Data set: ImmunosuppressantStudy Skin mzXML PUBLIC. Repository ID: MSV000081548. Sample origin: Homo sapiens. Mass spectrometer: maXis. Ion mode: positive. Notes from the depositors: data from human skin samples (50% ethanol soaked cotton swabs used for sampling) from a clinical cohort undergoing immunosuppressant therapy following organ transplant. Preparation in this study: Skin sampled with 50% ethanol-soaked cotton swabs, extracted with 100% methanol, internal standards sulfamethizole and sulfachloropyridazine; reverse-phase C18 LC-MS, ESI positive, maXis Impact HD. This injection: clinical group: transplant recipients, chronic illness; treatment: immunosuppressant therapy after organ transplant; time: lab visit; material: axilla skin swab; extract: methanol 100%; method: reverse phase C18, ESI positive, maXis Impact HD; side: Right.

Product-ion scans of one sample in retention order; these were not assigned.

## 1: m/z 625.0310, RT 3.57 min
{[289.9424,2%], [331.9547,3%], [393.9716,4%], [415.9698,2%], [455.9871,4%], [475.9909,3%], [477.9901,7%], [540.0056,15%], [541.0081,3%], [558.0134,4%], [622.0282,100%], [623.0308,30%]}

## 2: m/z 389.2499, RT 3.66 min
{[115.9618,15%], [156.9198,9%], [226.9469,8%], [230.9847,7%], [265.1464,7%], [275.3370,8%], [279.9214,6%], [302.8817,8%], [303.1902,8%], [312.9348,7%], [318.9376,8%], [323.2774,7%], [389.2510,100%]}

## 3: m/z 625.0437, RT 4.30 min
{[289.9439,3%], [331.9543,5%], [353.9548,2%], [393.9720,4%], [413.9770,4%], [415.9726,2%], [455.9874,4%], [475.9929,5%], [477.9906,8%], [540.0061,20%], [541.0101,3%], [558.0130,5%], [622.0285,100%], [623.0299,39%]}

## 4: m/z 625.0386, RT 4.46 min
{[289.9417,2%], [331.9540,4%], [351.9608,3%], [393.9691,4%], [413.9760,4%], [455.9889,4%], [475.9924,4%], [477.9906,6%], [478.9926,3%], [540.0063,17%], [541.0096,4%], [558.0164,7%], [622.0276,100%], [623.0309,36%]}

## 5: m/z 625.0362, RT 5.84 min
{[289.9430,3%], [331.9544,4%], [351.9593,3%], [393.9715,6%], [413.9808,5%], [415.9724,4%], [455.9863,6%], [475.9955,3%], [477.9872,7%], [540.0071,17%], [541.0071,6%], [558.0164,6%], [622.0287,100%], [623.0320,39%]}

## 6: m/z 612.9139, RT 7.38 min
{[168.0401,18%], [200.9555,18%], [291.2195,21%], [313.1972,30%], [331.2052,25%], [346.9658,15%], [389.2478,18%], [407.2144,16%], [447.2955,19%], [505.3339,32%], [563.3723,30%], [580.8764,19%], [611.3893,19%], [612.9127,100%]}

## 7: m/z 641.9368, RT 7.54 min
{[116.0638,8%], [123.0396,9%], [177.1226,10%], [229.9448,10%], [255.1543,11%], [313.1798,8%], [363.1800,8%], [389.2500,14%], [447.2864,16%], [448.3121,11%], [505.3369,15%], [513.4025,9%], [621.4204,12%], [641.9368,100%]}

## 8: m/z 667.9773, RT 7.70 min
{[117.0920,60%], [175.1358,46%], [193.1203,37%], [213.9880,38%], [233.1759,81%], [234.1776,47%], [313.1989,39%], [389.2527,43%], [447.3019,100%], [503.3175,41%], [505.3257,54%], [562.3601,42%], [563.3722,41%], [621.4161,48%]}

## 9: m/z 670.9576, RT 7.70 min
{[117.0934,21%], [135.0025,10%], [271.1693,10%], [284.8518,10%], [331.2128,24%], [389.2552,19%], [429.2861,13%], [435.1320,10%], [447.2945,14%], [505.3162,16%], [505.3297,10%], [563.3672,10%], [621.4276,10%], [670.9585,100%]}

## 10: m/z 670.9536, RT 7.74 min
{[115.0768,6%], [117.0895,8%], [234.1790,6%], [255.1605,7%], [331.2062,8%], [371.2368,8%], [389.2552,18%], [447.2948,9%], [449.3115,6%], [505.3371,12%], [561.3542,7%], [563.3780,24%], [621.4164,12%], [670.9547,100%]}

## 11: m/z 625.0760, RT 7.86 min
{[245.9366,3%], [269.9377,6%], [289.9445,5%], [331.9529,5%], [377.2159,4%], [455.9915,4%], [475.9962,7%], [477.9874,6%], [540.0074,18%], [541.0116,8%], [558.0167,5%], [559.0198,4%], [622.0291,100%], [623.0338,38%]}

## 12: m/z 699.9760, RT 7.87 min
{[87.0446,11%], [117.0905,15%], [176.1343,10%], [226.9588,9%], [291.2125,11%], [313.1982,22%], [389.2457,24%], [446.3109,11%], [447.2864,22%], [448.3002,11%], [563.3658,16%], [604.4167,10%], [698.3513,12%], [699.9772,100%]}
